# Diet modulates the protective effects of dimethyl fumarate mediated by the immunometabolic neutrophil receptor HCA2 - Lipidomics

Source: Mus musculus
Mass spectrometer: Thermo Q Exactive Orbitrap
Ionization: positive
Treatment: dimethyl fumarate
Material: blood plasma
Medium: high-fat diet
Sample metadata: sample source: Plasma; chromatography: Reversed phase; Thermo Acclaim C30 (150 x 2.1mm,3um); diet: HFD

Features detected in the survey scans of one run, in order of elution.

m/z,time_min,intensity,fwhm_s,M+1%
1714.191,11.86,1.4e6,23,109
1640.186,11.86,1.1e6,17,126
926.586,11.92,9.0e6,29,56
902.586,11.92,7.8e6,28,47
790.611,11.92,5.3e6,20,49
1558.214,11.92,2.0e6,15,79
1607.219,11.92,1.8e6,12,-
1604.197,11.92,1.6e6,12,104
850.571,11.92,1.5e6,26,46
943.576,11.92,1.4e6,12,58
1578.179,11.92,1.2e6,12,71
994.573,11.92,1.2e6,29,-
1219.899,11.92,9.8e5,12,77
1207.395,11.92,7.3e5,12,80
1534.206,11.92,5.8e5,12,-
742.573,11.97,7.3e6,19,44
816.588,11.97,4.4e6,15,59
613.556,11.97,2.4e6,15,45
1581.202,11.97,2.0e6,12,123
919.577,11.97,1.2e6,23,-
1554.180,11.97,1.1e6,25,106
829.607,11.97,9.3e5,9,-
970.574,11.97,8.8e5,20,56
893.561,11.97,6.2e5,23,-
864.575,11.97,5.7e5,15,-
892.558,11.97,5.1e5,20,-
901.576,11.97,5.0e5,25,-
865.651,12.01,3.2e6,20,32
848.652,12.01,2.2e6,19,-
1636.235,12.01,1.4e6,32,-
872.653,12.01,1.2e6,17,-
877.573,12.01,1.2e6,26,-
1635.220,12.01,7.2e5,12,-
798.598,12.01,2.3e5,17,-
754.575,12.07,1.4e6,11,52
771.639,12.07,1.4e6,17,-
1468.890,12.07,1.0e6,14,64
808.620,12.07,5.3e5,14,-
754.617,12.07,4.3e5,35,-
1571.222,12.07,4.1e5,12,-
1491.874,12.07,3.5e5,17,-
821.588,12.07,2.8e5,17,-
914.586,12.11,3.1e6,17,47
780.552,12.11,8.5e5,67,-
931.577,12.11,5.8e5,20,-
982.575,12.11,5.4e5,11,43
563.465,12.11,4.9e5,14,-
1038.561,12.11,4.7e5,17,-
827.665,12.11,4.6e5,14,-
862.573,12.11,4.1e5,14,-
1000.738,12.11,3.4e5,38,84
709.516,12.11,3.2e5,20,-
1106.549,12.11,3.1e5,14,-
861.685,12.17,1.6e6,17,57
900.572,12.17,6.5e5,28,-
883.668,12.17,6.3e5,17,62
904.557,12.17,4.2e5,17,-
898.670,12.17,2.0e5,14,-
794.571,12.20,1.0e7,14,50
653.551,12.20,2.3e6,14,51
686.573,12.20,1.7e6,14,43
702.545,12.20,1.6e6,16,44
816.552,12.20,1.3e6,14,54
669.546,12.20,1.1e6,10,44
634.541,12.20,1.1e6,16,-
617.515,12.20,5.5e5,14,-
599.504,12.20,4.4e5,14,-
631.567,12.20,4.4e5,10,-
651.536,12.20,4.1e5,10,-
804.592,12.20,3.7e5,23,63
856.582,12.20,3.6e5,45,-
1607.182,12.20,3.6e5,11,-
1386.101,12.20,3.5e5,10,-
906.522,12.20,3.2e5,11,-
907.522,12.20,3.1e5,10,-
1425.089,12.20,2.8e5,13,-
691.528,12.25,4.9e6,14,48
639.497,12.25,4.0e6,14,50
589.481,12.25,1.5e6,13,38
770.571,12.25,1.4e6,13,54
629.551,12.25,6.8e5,16,51
804.552,12.25,6.3e5,67,-
1438.132,12.25,3.9e5,13,-
724.527,12.25,3.6e5,10,-
792.553,12.25,3.6e5,10,-
549.488,12.25,3.3e5,13,-
637.556,12.30,3.9e6,13,41
800.560,12.30,2.6e6,20,52
681.486,12.30,2.4e6,15,45
822.540,12.30,1.5e6,13,47
1477.121,12.30,8.3e5,17,93
1451.107,12.30,7.0e5,23,97
890.527,12.30,5.1e5,10,-
756.553,12.30,4.4e5,38,-
781.557,12.30,4.1e5,54,-
1489.125,12.30,3.6e5,11,117
944.557,12.30,2.1e5,10,-
660.557,12.34,1.1e7,15,45
643.530,12.34,5.0e6,15,46
844.619,12.34,2.9e6,18,55
